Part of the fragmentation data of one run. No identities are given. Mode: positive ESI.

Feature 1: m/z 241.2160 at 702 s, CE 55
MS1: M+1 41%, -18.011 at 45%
(57.071,494)
(67.055,541)
(69.071,867)
(79.055,354)
(81.071,1000)
(83.086,481)
(89.000,336)
(93.071,396)
(95.086,757)
(106.936,359)
(108.952,304)
(181.065,437)
(199.255,330)
(210.924,367)

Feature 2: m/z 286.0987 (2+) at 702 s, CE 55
(153.003,57)
(155.019,78)
(169.029,66)
(171.014,348)
(171.044,177)
(178.078,869)
(179.086,1000)
(180.089,132)
(189.055,744)
(207.065,200)
(212.071,95)
(215.034,89)
(233.045,62)
(241.054,66)

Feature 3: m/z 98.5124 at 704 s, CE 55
(55.019,124)
(55.055,1000)
(56.014,550)
(56.050,27)
(56.058,43)
(56.943,25)
(56.966,41)
(57.046,22)
(63.936,23)
(70.066,90)
(71.070,27)
(71.072,24)
(72.938,35)
(81.045,25)

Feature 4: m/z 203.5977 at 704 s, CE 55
(54.066,389)
(56.966,364)
(84.957,387)
(84.960,421)
(149.024,506)
(165.214,401)
(171.014,1000)
(189.115,582)

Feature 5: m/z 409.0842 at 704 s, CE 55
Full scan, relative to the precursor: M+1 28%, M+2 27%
(70.066,150)
(72.081,238)
(117.959,147)
(131.975,126)
(165.070,1000)
(169.006,323)
(178.078,130)
(179.086,270)
(185.001,327)
(187.017,430)
(205.027,142)
(228.043,105)
(239.015,243)
(268.989,126)

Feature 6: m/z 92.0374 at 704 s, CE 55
(52.019,1000)
(65.039,195)
(71.026,85)
(74.085,75)
(89.002,79)
(89.069,61)
(90.029,66)

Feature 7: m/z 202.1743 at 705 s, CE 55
(55.921,474)
(74.001,625)
(76.880,503)
(95.086,645)
(121.043,1000)
(165.864,526)
(171.014,733)

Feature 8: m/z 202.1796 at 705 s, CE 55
(55.949,390)
(71.080,418)
(74.081,367)
(120.032,423)
(121.043,536)
(124.849,394)
(137.073,409)
(158.051,380)
(171.014,1000)

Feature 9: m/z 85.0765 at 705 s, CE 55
(56.966,164)
(58.066,166)
(68.050,301)
(69.034,123)
(73.006,108)
(85.077,1000)

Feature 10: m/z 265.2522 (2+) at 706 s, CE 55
(55.055,730)
(67.055,578)
(69.071,1000)
(79.055,289)
(81.071,845)
(83.086,543)
(93.070,452)
(95.086,838)
(97.102,514)
(107.086,399)
(109.102,332)
(121.102,457)
(165.070,234)
(224.202,253)

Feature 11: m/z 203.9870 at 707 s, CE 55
(57.071,27)
(65.039,82)
(72.938,35)
(90.948,17)
(93.034,36)
(95.086,19)
(107.086,21)
(111.045,37)
(113.964,66)
(121.029,263)
(121.040,48)
(121.102,22)
(131.974,31)
(149.024,1000)

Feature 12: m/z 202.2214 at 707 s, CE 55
(51.005,565)
(61.013,612)
(66.080,581)
(81.023,705)
(105.071,814)
(111.969,893)
(171.014,1000)

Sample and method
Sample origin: Bacteroides fragilis
MS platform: Thermo Q-Exactive HF
Preparation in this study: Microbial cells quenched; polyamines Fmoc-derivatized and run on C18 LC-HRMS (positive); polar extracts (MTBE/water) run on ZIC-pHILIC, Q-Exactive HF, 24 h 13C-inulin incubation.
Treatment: 13C-labelled inulin tracer
Material: microbial cells
Method: Fmoc-derivatization-LC-HRMS
Strain: ATCC 25285
Time: 24 h
Study: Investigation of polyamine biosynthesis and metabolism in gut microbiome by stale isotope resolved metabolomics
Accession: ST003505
